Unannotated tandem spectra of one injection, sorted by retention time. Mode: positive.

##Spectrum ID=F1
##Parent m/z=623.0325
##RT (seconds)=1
mz  INTENSITY
187.9490  95
212.9248  95
247.9357  100
289.9444  118
325.6755  87
329.3124  85
353.9492  104
397.0482  87
413.9686  140
415.9684  149
455.9906  102
456.9940  85
477.9907  244
478.9850  106
540.0060  506
541.0117  165
558.0202  255
623.0330  1000
$$$$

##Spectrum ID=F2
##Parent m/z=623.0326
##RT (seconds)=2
mz  INTENSITY
186.9644  126
254.9203  126
277.1177  143
289.9451  206
311.9456  160
351.9613  173
393.9696  139
415.9781  149
435.9867  141
457.9764  225
475.9956  280
477.9870  383
478.9860  128
518.8146  124
540.0052  968
541.0129  179
558.0145  524
623.0343  1000
$$$$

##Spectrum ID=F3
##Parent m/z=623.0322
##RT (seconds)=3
mz  INTENSITY
162.9639  192
287.9456  230
291.9418  225
331.9513  132
351.9615  165
352.0127  165
372.9561  141
413.9783  189
415.9749  118
455.9845  446
475.9918  194
477.9877  259
478.9689  118
540.0074  719
541.0013  154
558.0206  228
558.1171  154
623.0332  1000
$$$$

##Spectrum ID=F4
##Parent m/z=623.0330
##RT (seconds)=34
mz  INTENSITY
112.0526  109
266.9383  92
289.9436  115
329.9624  100
333.9460  105
393.9667  100
413.9797  179
415.9720  186
416.0303  87
416.9776  105
455.9878  196
475.9955  319
477.9925  215
540.0056  1000
541.0023  85
558.0201  298
559.0073  86
623.0310  721
$$$$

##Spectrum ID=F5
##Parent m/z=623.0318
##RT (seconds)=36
mz  INTENSITY
269.9427  133
274.9365  204
289.9443  125
290.9225  215
309.9524  253
311.0075  127
331.9535  294
393.9721  434
413.9841  257
415.9684  146
455.9891  240
457.9807  174
475.9922  245
477.9896  272
540.0043  911
541.0161  155
558.0145  738
623.0327  1000
$$$$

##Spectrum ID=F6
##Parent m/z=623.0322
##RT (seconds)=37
mz  INTENSITY
212.9160  164
269.9345  175
287.9442  274
309.9518  192
329.9547  188
331.9599  173
391.9746  232
393.9705  334
413.9765  246
416.9591  195
455.9801  398
475.9942  257
477.9886  513
478.9780  190
540.0037  1000
540.1063  166
558.0170  345
623.0284  783
$$$$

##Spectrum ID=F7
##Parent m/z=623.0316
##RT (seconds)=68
mz  INTENSITY
269.9394  256
351.9577  156
353.9587  155
373.9644  182
393.9722  164
413.9725  218
414.9691  162
415.9772  140
455.9908  229
461.4398  140
475.9888  195
477.9888  245
540.0034  1000
540.0764  153
558.0189  425
559.0260  215
588.9011  140
623.0311  849
$$$$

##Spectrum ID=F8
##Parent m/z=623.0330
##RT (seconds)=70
mz  INTENSITY
154.0849  126
248.9824  145
270.9776  164
271.9306  127
289.9503  189
291.9395  149
349.9906  127
351.9593  266
393.9735  154
411.9785  180
413.9801  153
415.9785  263
475.9921  268
477.9981  361
524.8818  131
540.0073  1000
558.0169  272
623.0311  780
$$$$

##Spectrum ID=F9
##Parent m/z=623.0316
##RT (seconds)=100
mz  INTENSITY
182.9814  156
243.9317  160
268.9866  139
331.9485  184
334.9345  210
351.9826  178
352.9411  145
393.9721  258
413.9781  191
415.9680  225
455.9906  390
457.9840  160
475.9919  435
477.9893  355
540.0051  896
541.0038  320
558.0152  145
623.0291  1000
$$$$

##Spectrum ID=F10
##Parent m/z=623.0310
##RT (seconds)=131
mz  INTENSITY
183.9589  115
289.9417  140
315.3023  131
336.3732  131
353.9546  126
389.6600  127
393.9678  156
413.9809  237
415.9716  154
455.9959  333
457.9841  163
477.9854  301
478.0434  122
478.9848  145
540.0072  1000
541.0056  177
558.0227  124
623.0273  593
$$$$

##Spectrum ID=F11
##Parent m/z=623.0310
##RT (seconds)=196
mz  INTENSITY
105.9905  117
122.9947  108
191.9709  119
239.1169  117
269.1057  122
331.9564  162
341.2176  110
391.9795  224
393.9697  145
395.9637  138
477.0007  134
477.9937  181
478.9813  146
540.0051  1000
540.9946  169
558.0138  299
620.9859  158
623.0283  466
$$$$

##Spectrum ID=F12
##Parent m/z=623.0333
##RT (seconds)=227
mz  INTENSITY
100.0016  182
120.0780  224
121.8971  163
189.1283  167
199.1706  170
204.9792  187
247.9453  170
320.1240  185
374.1073  165
387.2040  227
393.9665  303
405.2093  463
455.9931  273
475.9886  229
477.9880  397
540.0065  613
558.0154  512
623.0358  1000
$$$$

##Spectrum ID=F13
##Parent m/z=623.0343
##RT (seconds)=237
mz  INTENSITY
217.1340  345
218.1193  223
244.9276  191
260.1649  213
311.9636  197
331.9513  194
333.0059  194
333.9461  201
408.8152  204
413.9800  282
415.9699  470
417.8678  201
475.9884  194
477.0018  194
477.9938  376
540.0060  796
558.0172  317
623.0286  1000
$$$$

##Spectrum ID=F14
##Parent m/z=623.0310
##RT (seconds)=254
mz  INTENSITY
168.0116  133
235.0065  135
333.9408  130
352.9456  156
353.9511  164
354.0107  160
354.9451  139
400.4818  137
415.9725  210
450.2438  128
455.9874  303
457.9828  173
475.9909  297
517.2402  128
540.0047  1000
541.0046  143
558.0167  312
623.0340  647
$$$$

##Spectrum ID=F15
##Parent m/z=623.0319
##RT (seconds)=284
mz  INTENSITY
204.9804  347
245.9376  281
289.9471  392
331.9678  389
352.9722  292
353.9594  233
376.0902  240
393.9739  771
412.0090  246
413.9859  320
415.9704  365
475.9902  320
477.9819  653
478.9907  226
527.9059  236
540.0070  885
558.0199  246
623.0358  1000
$$$$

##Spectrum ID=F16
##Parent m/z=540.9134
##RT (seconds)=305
mz  INTENSITY
121.0279  95
153.0018  241
154.9966  83
200.9556  191
202.9547  123
210.0669  396
274.0270  79
352.9489  859
354.9464  771
355.9462  179
379.0328  924
380.0375  274
381.0323  1000
382.0331  205
442.9258  94
444.9248  93
538.9173  224
540.9108  396
$$$$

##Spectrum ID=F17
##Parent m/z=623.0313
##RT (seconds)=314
mz  INTENSITY
120.0844  178
168.0038  187
186.9637  178
219.9725  187
287.9563  181
290.0176  181
291.9423  227
331.7010  242
393.9694  320
397.8089  218
411.9639  190
413.9720  193
455.9846  193
457.0092  181
477.9853  689
540.0087  1000
558.0174  556
623.0368  927
$$$$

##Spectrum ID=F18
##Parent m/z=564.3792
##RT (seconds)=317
mz  INTENSITY
131.0090  1000
142.9505  825
171.0449  947
225.1235  895
230.1139  877
282.9289  702
284.1909  807
288.8139  947
297.0710  807
297.1772  842
323.0156  772
328.1302  702
395.2164  719
405.1216  842
436.9182  754
470.0666  754
559.1608  719
562.3948  737
$$$$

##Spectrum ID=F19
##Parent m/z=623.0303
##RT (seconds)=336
mz  INTENSITY
125.9934  151
164.9225  161
331.9523  192
351.9672  199
353.9624  163
393.9687  213
409.1633  596
413.9762  192
454.1628  149
455.9894  326
457.9792  203
475.9947  194
540.0072  778
558.0142  315
585.2920  156
620.3379  201
621.4164  1000
623.0367  747
$$$$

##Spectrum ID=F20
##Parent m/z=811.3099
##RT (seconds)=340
mz  INTENSITY
115.0372  40
176.0679  50
184.0752  41
209.1596  55
377.2054  61
409.1601  94
425.1376  1000
426.1412  478
427.1399  138
434.7528  48
498.2813  42
529.0076  46
533.0248  44
535.2024  44
603.0380  43
676.9769  55
695.0850  59
776.2132  43
$$$$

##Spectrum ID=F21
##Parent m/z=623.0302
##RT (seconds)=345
mz  INTENSITY
159.0844  180
291.0816  171
291.9328  143
351.9599  238
391.9756  187
393.9784  273
412.5048  152
412.9974  149
413.9870  166
450.3745  159
455.9844  196
457.9901  206
475.9965  257
477.9855  395
478.9127  194
540.0015  813
558.0162  481
623.0315  1000
$$$$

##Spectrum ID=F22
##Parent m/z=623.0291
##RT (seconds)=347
mz  INTENSITY
199.0077  156
227.9728  153
289.9431  156
352.0310  139
355.9468  142
393.9715  222
395.9647  144
412.0001  172
416.0489  144
477.9946  255
496.0000  130
540.0017  394
541.0094  323
545.1617  132
558.0110  269
564.0031  130
619.0401  158
623.0306  1000
$$$$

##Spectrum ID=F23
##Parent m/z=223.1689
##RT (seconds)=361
mz  INTENSITY
78.0347  164
90.0489  129
101.9491  164
107.0533  103
116.0007  117
118.0370  110
118.9220  141
136.9311  155
171.0581  98
178.0489  124
179.0629  1000
180.0567  136
197.0722  105
203.0893  117
205.0287  155
207.0632  110
210.0775  110
$$$$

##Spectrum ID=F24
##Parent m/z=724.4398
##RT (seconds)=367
mz  INTENSITY
86.0980  60
189.0246  70
190.0454  75
305.9698  66
311.1832  63
313.3610  50
397.4174  60
411.9487  78
437.0894  124
437.1942  1000
437.2581  56
437.2825  63
437.8918  66
438.1978  285
442.1868  51
542.4883  66
656.0799  59
668.3567  56
$$$$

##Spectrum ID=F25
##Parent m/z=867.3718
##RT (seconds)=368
mz  INTENSITY
118.0025  67
140.0682  61
229.1413  79
243.1362  73
272.3277  65
305.3408  73
394.3323  85
437.1891  100
438.1970  94
453.1654  1000
454.1683  286
455.1737  128
456.1603  59
548.9568  70
585.0010  61
605.5426  61
607.0962  66
864.0136  61
$$$$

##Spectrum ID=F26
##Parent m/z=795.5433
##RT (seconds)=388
mz  INTENSITY
118.0997  158
134.0182  134
163.1138  96
218.9775  88
233.1759  92
256.8284  122
337.0740  94
437.2179  102
449.1315  130
457.2348  104
571.0505  112
571.9202  150
583.3864  114
607.4290  124
630.6186  96
662.7664  90
698.0958  114
795.5425  1000
$$$$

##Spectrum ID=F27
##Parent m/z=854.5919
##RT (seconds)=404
mz  INTENSITY
59.9096  309
100.9482  217
166.0595  217
176.1393  372
301.1801  299
395.0712  217
421.3665  285
456.3223  251
518.3245  464
713.0766  242
760.1043  299
761.4915  251
794.6169  227
807.9636  280
808.9841  271
815.0622  275
851.6019  271
854.5982  1000
$$$$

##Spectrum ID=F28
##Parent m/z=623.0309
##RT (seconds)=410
mz  INTENSITY
166.0155  325
193.1210  300
204.9687  290
209.0384  365
298.2130  295
351.9692  345
352.2849  290
354.9464  365
398.9676  350
413.9884  320
455.9913  295
475.9975  480
477.9900  390
540.0044  850
541.0091  295
558.0134  560
574.3846  425
623.0304  1000
$$$$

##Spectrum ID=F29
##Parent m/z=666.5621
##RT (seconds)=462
mz  INTENSITY
120.0692  110
139.1168  146
242.2811  110
262.2530  108
264.2721  110
321.2451  198
322.2444  137
323.2562  144
343.2106  124
345.2343  408
366.1412  128
366.2970  1000
367.2962  300
455.1585  126
471.2871  135
569.3885  128
663.4697  223
663.5107  198
$$$$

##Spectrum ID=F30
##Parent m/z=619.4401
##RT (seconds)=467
mz  INTENSITY
218.1665  295
229.9575  304
264.2693  304
292.9267  464
310.8291  309
321.2401  1000
366.6669  338
396.0632  348
413.9747  382
455.9908  570
475.9860  348
476.0125  367
477.9897  454
540.0109  894
541.0154  372
558.0201  411
559.2746  285
619.4456  416
$$$$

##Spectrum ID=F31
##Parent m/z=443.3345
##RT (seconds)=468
mz  INTENSITY
85.0662  146
102.0896  133
184.0749  140
187.0943  93
201.0433  77
217.1896  112
258.8199  121
284.2579  186
287.9093  95
323.1443  153
340.3156  302
341.0130  135
341.3057  114
341.3298  109
380.0477  105
382.9674  77
408.3570  88
443.3345  1000
$$$$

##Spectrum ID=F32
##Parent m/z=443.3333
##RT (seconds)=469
mz  INTENSITY
119.0845  85
134.1009  126
164.0136  105
170.9150  114
191.1455  93
253.1841  95
258.0880  138
283.2567  120
290.2074  81
296.2904  114
305.2118  105
308.8656  124
340.3214  130
343.2475  83
385.2777  85
385.3675  124
425.8454  91
443.3355  1000
$$$$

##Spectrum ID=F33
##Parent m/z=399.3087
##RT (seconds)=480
mz  INTENSITY
93.0750  143
114.0967  137
123.1138  147
132.0944  132
147.0099  110
166.9133  68
184.0804  116
198.8622  122
200.9956  112
276.1394  93
283.2567  110
341.1335  52
344.2245  85
383.8436  66
399.3100  1000
$$$$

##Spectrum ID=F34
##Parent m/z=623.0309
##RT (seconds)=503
mz  INTENSITY
116.0948  268
165.9439  268
199.1285  319
217.9666  305
253.1335  268
264.2711  897
265.2785  516
282.2787  272
331.9511  385
393.9657  427
439.2816  277
477.0008  282
477.7696  310
477.9894  606
540.0107  596
558.0033  296
559.0106  277
623.0277  1000
$$$$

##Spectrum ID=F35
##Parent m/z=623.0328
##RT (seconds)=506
mz  INTENSITY
184.0719  468
188.1047  276
204.9719  181
264.2672  599
265.2749  184
269.7195  181
282.2856  184
314.8901  189
331.9479  245
393.9789  373
455.9948  262
457.9981  237
475.9990  201
477.9879  373
478.9920  240
540.0078  1000
558.0112  206
623.0318  674
$$$$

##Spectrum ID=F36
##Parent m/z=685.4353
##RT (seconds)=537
mz  INTENSITY
89.0612  62
121.0208  77
181.1256  62
184.0748  136
222.1836  53
233.1697  58
236.9702  50
249.1392  57
276.1889  50
280.9065  53
391.9750  53
482.7184  54
490.2287  54
499.3506  70
511.2318  75
543.4094  51
683.2695  54
685.4324  1000
$$$$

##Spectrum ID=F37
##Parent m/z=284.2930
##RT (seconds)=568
mz  INTENSITY
115.9644  180
175.0618  479
176.0671  222
186.0551  1000
188.0719  207
190.8739  180
192.8712  172
197.0752  218
200.0635  207
201.0775  280
210.8909  215
218.8748  199
222.1839  215
227.1956  215
231.8969  207
236.8817  199
237.8771  184
284.2910  686
$$$$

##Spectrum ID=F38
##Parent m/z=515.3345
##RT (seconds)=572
mz  INTENSITY
117.0758  125
146.0546  121
147.1209  119
169.1035  137
197.0349  276
215.0448  230
242.2875  111
284.2683  125
291.0761  466
347.1385  829
348.1476  169
357.1599  119
403.2022  1000
403.2539  147
404.2063  248
404.2464  119
459.2651  284
460.2785  113
$$$$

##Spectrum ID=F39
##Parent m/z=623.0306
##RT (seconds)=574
mz  INTENSITY
97.0988  171
169.8979  150
207.2090  148
236.2439  152
261.9539  166
264.2694  1000
282.2790  349
351.9520  300
411.9765  157
413.9721  229
416.9583  162
477.9825  270
540.0066  316
558.0158  418
580.7390  150
620.4020  245
621.5107  159
623.0316  691
$$$$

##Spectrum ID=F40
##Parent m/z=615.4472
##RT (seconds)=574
mz  INTENSITY
87.0468  112
203.1289  114
227.2044  94
279.2299  90
280.2639  118
305.1495  136
311.2881  109
312.2990  94
321.0504  112
337.0848  112
346.8257  153
348.9688  127
375.2001  116
402.3381  112
433.3112  90
573.3757  92
612.5101  109
615.4466  1000
$$$$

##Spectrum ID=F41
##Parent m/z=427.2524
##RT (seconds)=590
mz  INTENSITY
164.9877  337
179.0016  566
181.0268  205
194.9970  521
196.9778  219
197.0104  427
199.9948  217
210.9906  506
213.0080  590
214.9862  667
229.0027  1000
229.9981  250
230.9979  400
232.9958  227
247.0642  328
263.0554  246
265.0735  648
427.2516  287
$$$$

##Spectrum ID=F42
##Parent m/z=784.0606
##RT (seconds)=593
mz  INTENSITY
117.0918  275
124.0927  115
157.1052  98
175.1314  306
184.0734  1000
186.1234  234
215.1458  163
216.1479  96
234.1662  93
244.1664  125
245.1702  124
262.1946  95
273.1891  122
465.3334  109
689.6366  115
723.5125  122
751.3046  95
781.5651  105
$$$$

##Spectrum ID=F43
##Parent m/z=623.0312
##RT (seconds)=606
mz  INTENSITY
97.1046  192
252.2715  188
264.2686  1000
265.2750  185
282.2782  338
333.9541  223
393.9657  177
413.9758  283
415.9735  206
477.9842  409
540.0096  494
541.0052  158
558.0146  171
604.5987  210
619.4463  162
620.3672  229
621.4190  183
623.0317  571
$$$$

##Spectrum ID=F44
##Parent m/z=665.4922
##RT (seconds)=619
mz  INTENSITY
93.0365  177
121.1059  141
175.0166  143
199.2264  156
252.2693  207
262.2560  167
263.2516  137
264.2686  392
265.2726  173
282.2790  327
439.2045  181
445.4226  200
523.4679  1000
523.5485  247
524.4728  175
630.6105  171
648.6378  146
663.4524  179
$$$$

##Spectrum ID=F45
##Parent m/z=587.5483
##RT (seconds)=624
mz  INTENSITY
114.0922  52
218.8859  52
229.0956  45
247.2098  49
264.0554  68
264.2621  48
278.2438  43
283.2632  54
288.8508  46
299.1403  43
303.3044  49
308.2263  48
332.2514  44
404.8013  46
565.3728  54
584.6160  46
586.0482  66
587.5494  1000
$$$$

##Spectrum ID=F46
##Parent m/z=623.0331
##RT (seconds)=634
mz  INTENSITY
250.2647  252
264.2683  848
265.2741  436
282.2779  312
353.9517  316
393.9833  252
415.9722  320
455.1903  260
455.9902  328
457.9755  320
473.2710  252
477.9858  344
512.3253  312
540.0093  460
558.0225  432
619.3688  360
620.3601  456
623.0361  1000
$$$$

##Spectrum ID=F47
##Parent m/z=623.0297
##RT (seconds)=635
mz  INTENSITY
264.2701  721
266.2764  303
282.2777  399
315.1087  294
323.2554  284
340.3542  367
393.9888  321
415.9724  294
446.7671  321
478.0063  459
511.2791  321
540.0062  1000
576.5694  298
604.6006  321
619.3605  523
620.4594  441
621.4280  367
623.0315  812
$$$$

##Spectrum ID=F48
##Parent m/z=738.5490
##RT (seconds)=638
mz  INTENSITY
107.0573  78
120.9680  132
161.1319  95
164.0093  206
165.0054  132
177.1137  92
184.0760  635
184.1100  93
184.8903  84
239.0893  76
260.1745  83
308.3035  78
577.5288  104
599.5025  333
697.4824  88
735.4572  219
736.4499  144
738.5488  1000
$$$$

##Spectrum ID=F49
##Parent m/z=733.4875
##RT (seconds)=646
mz  INTENSITY
101.0941  153
157.1224  227
177.1300  153
184.0741  1000
206.1414  197
353.2305  162
428.2743  158
475.3146  146
490.3222  149
496.3312  165
589.5193  208
591.5007  151
618.5626  140
619.5355  165
634.5544  137
660.3491  144
730.4883  201
730.5397  169
$$$$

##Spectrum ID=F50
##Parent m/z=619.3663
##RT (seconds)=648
mz  INTENSITY
77.0388  224
82.0699  221
167.8444  263
245.9338  206
252.2775  203
255.2573  214
264.2726  708
273.1418  203
302.8346  214
315.2358  260
329.9517  221
389.0018  210
455.9951  235
476.0015  256
493.3812  274
539.9976  384
559.5214  317
619.3635  1000
$$$$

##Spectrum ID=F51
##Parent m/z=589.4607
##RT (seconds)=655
mz  INTENSITY
97.0676  163
219.1749  112
264.2639  96
265.2753  108
270.2259  106
282.0775  100
282.2812  92
310.3085  180
327.3417  100
416.1068  129
483.9645  114
488.3563  96
505.4420  102
546.3706  125
553.3392  100
583.1085  116
587.4269  125
587.5480  1000
$$$$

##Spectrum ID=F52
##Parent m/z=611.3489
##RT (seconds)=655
mz  INTENSITY
87.0465  109
99.0795  97
144.0795  132
210.1497  133
263.1990  112
282.2802  107
283.2764  167
308.2900  100
312.1798  95
313.1815  1000
314.1847  359
315.1842  104
354.2247  114
420.7096  97
553.3898  356
554.3954  327
555.3913  155
609.3385  365
$$$$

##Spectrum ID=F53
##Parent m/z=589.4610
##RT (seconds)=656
mz  INTENSITY
184.8881  122
236.2370  92
264.2656  110
265.1818  127
300.7975  100
309.3349  112
310.3130  94
322.3418  94
369.1573  112
390.2620  127
433.3660  96
470.9996  100
545.3495  167
559.5670  108
561.2375  108
587.4880  94
587.5487  1000
587.6686  112
$$$$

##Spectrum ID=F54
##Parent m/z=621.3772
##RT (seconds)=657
mz  INTENSITY
115.0757  285
204.9865  281
273.1193  346
282.2863  377
313.1793  742
314.1918  331
401.2155  246
413.9820  250
415.9756  404
540.0042  577
553.3953  362
554.3934  358
559.0029  254
573.3821  281
575.3684  277
618.5903  446
619.3664  1000
619.4376  246
$$$$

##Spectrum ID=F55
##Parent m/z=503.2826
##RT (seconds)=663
mz  INTENSITY
151.1487  122
157.1198  135
184.8901  117
198.0862  122
200.0635  122
206.8884  122
210.1002  145
278.1544  117
299.3020  130
341.1770  188
399.2391  117
401.2299  139
457.2766  214
458.2732  259
459.2855  154
486.4548  117
501.3153  147
503.2761  1000
$$$$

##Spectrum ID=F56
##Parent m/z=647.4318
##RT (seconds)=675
mz  INTENSITY
102.9813  84
115.0733  84
152.0314  81
158.9592  78
216.9173  78
226.9527  87
252.2678  77
253.2728  103
264.2694  1000
265.2640  77
266.2633  90
280.2691  189
282.2777  241
300.2902  110
480.2234  85
535.2881  82
593.3670  113
647.4312  257
$$$$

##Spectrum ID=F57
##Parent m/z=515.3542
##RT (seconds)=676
mz  INTENSITY
80.9536  150
95.0879  175
212.0527  122
212.1106  139
222.9191  127
231.0800  114
231.1374  114
277.0981  108
300.2764  143
318.7925  114
336.8136  209
354.8173  129
381.8034  116
427.2826  127
428.8001  105
469.3087  162
513.2924  108
515.3555  1000
$$$$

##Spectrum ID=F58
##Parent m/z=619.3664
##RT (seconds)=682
mz  INTENSITY
96.9208  249
125.9958  323
147.9564  245
180.9039  227
235.9099  292
262.2507  397
350.9997  284
369.0499  323
455.9934  323
475.9846  266
515.3201  306
540.0073  458
555.0379  319
573.3510  253
576.4077  240
617.3367  236
617.5590  227
619.3694  1000
$$$$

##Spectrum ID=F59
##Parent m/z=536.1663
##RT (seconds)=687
mz  INTENSITY
152.8830  163
167.0556  313
169.0670  217
225.0505  158
256.2728  186
262.2532  194
264.2640  209
281.2973  261
282.2783  822
283.0325  155
283.2784  212
299.0632  1000
299.3013  165
345.9855  152
415.0420  152
418.2130  158
427.8145  168
443.1604  163
$$$$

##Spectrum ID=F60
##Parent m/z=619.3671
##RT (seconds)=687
mz  INTENSITY
52.9064  254
151.1478  279
151.1722  217
227.1652  221
264.2709  533
265.2747  363
291.9505  225
307.2536  221
319.2254  300
322.1622  225
380.7532  221
411.9801  238
475.9873  346
559.5100  225
573.3619  300
599.3130  246
610.7053  288
619.3629  1000
$$$$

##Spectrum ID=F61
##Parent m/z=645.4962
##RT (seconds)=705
mz  INTENSITY
176.0653  115
234.9643  123
242.2770  103
250.2515  175
253.2826  107
258.1173  88
280.2709  86
408.8440  91
417.2023  89
429.2454  89
585.4148  82
587.5570  86
588.5645  89
602.5402  103
608.0862  84
608.4236  1000
609.4332  148
642.6213  86
$$$$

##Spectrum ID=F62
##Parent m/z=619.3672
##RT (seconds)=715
mz  INTENSITY
87.0429  204
141.0694  169
149.1309  239
206.9797  271
255.1517  201
263.2648  176
269.9538  222
282.8182  176
349.9565  187
421.3037  190
455.9833  180
540.0402  246
553.2906  208
558.0138  271
573.3554  208
575.3753  180
617.5608  197
619.3614  1000
$$$$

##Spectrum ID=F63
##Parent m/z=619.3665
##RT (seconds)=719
mz  INTENSITY
85.0645  165
107.9664  180
131.9620  174
216.9258  242
233.1820  174
237.1081  152
248.9732  152
255.1461  202
262.2502  168
283.2805  165
290.9228  158
300.1940  180
390.3594  189
475.3097  180
540.0084  428
559.5073  168
573.3516  177
619.3644  1000
$$$$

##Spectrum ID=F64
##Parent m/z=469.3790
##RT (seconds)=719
mz  INTENSITY
109.1033  746
128.9559  925
155.0736  970
179.0876  687
184.9878  642
217.0991  746
239.1572  806
242.2907  732
255.0635  896
271.1087  672
283.1735  1000
284.1880  791
314.1708  612
367.1047  836
425.9937  732
452.4109  985
454.4342  657
466.5327  985
$$$$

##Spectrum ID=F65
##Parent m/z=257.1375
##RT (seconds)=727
mz  INTENSITY
105.0393  131
126.0428  100
130.0693  106
132.0501  102
132.0856  115
133.0574  109
146.0614  441
147.0657  206
162.0801  93
174.0620  106
175.0651  1000
175.1068  102
176.0683  188
186.0575  278
188.0731  267
199.0871  115
200.0714  95
202.1113  115
$$$$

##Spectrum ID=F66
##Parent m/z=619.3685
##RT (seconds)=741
mz  INTENSITY
133.0809  113
158.9718  116
233.0818  103
242.8386  105
258.0341  101
264.2853  113
282.2743  177
353.9551  156
420.8602  101
475.4960  101
477.9786  105
485.8508  143
540.0195  202
552.9507  122
558.0233  166
575.3768  105
617.4000  145
619.3671  1000
$$$$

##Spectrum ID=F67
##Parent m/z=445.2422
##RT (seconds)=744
mz  INTENSITY
125.0205  147
208.8897  126
216.9237  137
238.9148  123
241.0087  147
299.1518  121
316.1299  145
328.2393  145
353.2295  130
383.3188  123
384.4015  135
399.2297  296
399.2747  109
414.1227  128
442.4131  116
443.2790  116
443.3354  166
445.2392  1000
$$$$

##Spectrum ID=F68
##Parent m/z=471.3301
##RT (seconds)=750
mz  INTENSITY
80.9463  132
88.9936  150
141.8781  130
187.1541  168
218.9183  124
277.1407  101
283.2632  127
340.0909  124
342.2094  142
396.2126  109
408.7865  132
427.3107  127
428.2933  101
468.4902  150
468.9937  145
469.3253  109
469.3797  142
471.3283  1000
$$$$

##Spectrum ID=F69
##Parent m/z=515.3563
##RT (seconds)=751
mz  INTENSITY
90.9811  113
133.9927  101
147.1158  105
222.9871  143
240.9986  93
256.2628  175
264.2705  95
283.2616  194
284.2612  115
284.2914  109
284.9721  95
285.2742  121
304.8992  139
323.1978  99
430.9800  103
489.8117  99
512.5194  149
515.3547  1000
$$$$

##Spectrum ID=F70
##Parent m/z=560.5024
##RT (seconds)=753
mz  INTENSITY
93.0731  88
107.9643  75
110.0709  82
238.0456  80
265.2459  79
353.0954  80
402.7331  82
415.9159  90
457.2692  96
469.3133  93
495.1620  83
503.0134  103
516.3220  119
517.3856  83
550.5460  79
557.4284  82
558.4864  80
560.5016  1000
$$$$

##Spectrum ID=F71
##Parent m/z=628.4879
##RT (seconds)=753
mz  INTENSITY
115.0862  108
123.1183  108
147.0557  86
167.1446  85
228.1703  80
253.2697  116
264.2662  82
267.2310  73
283.2939  78
356.0638  86
369.3246  96
516.6036  85
560.5007  1000
560.5961  75
561.5066  369
562.5106  85
591.1807  75
625.6218  106
$$$$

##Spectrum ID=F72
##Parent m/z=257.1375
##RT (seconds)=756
mz  INTENSITY
70.8908  79
117.0737  99
121.0035  63
130.0622  68
146.0607  159
147.0690  214
160.0816  67
175.0639  1000
176.0336  58
186.0554  301
187.1245  70
188.0702  325
189.0757  68
198.0755  81
200.0696  85
200.0893  60
215.1237  105
239.1296  89
$$$$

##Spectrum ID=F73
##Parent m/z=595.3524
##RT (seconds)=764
mz  INTENSITY
130.0889  75
215.1609  104
242.2807  92
264.2667  106
266.9703  86
299.3189  108
310.3107  163
326.1918  92
327.3329  171
328.3315  178
537.3903  1000
538.4001  259
539.3914  153
548.3685  115
576.5679  92
592.2526  102
593.1721  90
593.6032  196
$$$$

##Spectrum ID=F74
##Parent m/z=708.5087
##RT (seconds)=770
mz  INTENSITY
184.0712  133
208.8916  108
231.2548  133
464.5485  124
495.2680  313
551.3304  1000
551.3775  162
552.3237  354
552.4211  115
561.9132  103
573.4933  104
607.3916  923
608.3911  327
609.3989  146
663.4543  520
664.4550  552
687.4833  146
705.4371  126
$$$$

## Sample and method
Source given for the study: Homo sapiens
Instrument: maXis
Preparation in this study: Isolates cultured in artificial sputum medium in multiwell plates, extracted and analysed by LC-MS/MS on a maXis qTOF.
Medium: artificial sputum medium
Material: culture
Dataset: CF Strains ASM Media
Keywords: Cystic Fibrosis, isolates, pathogen
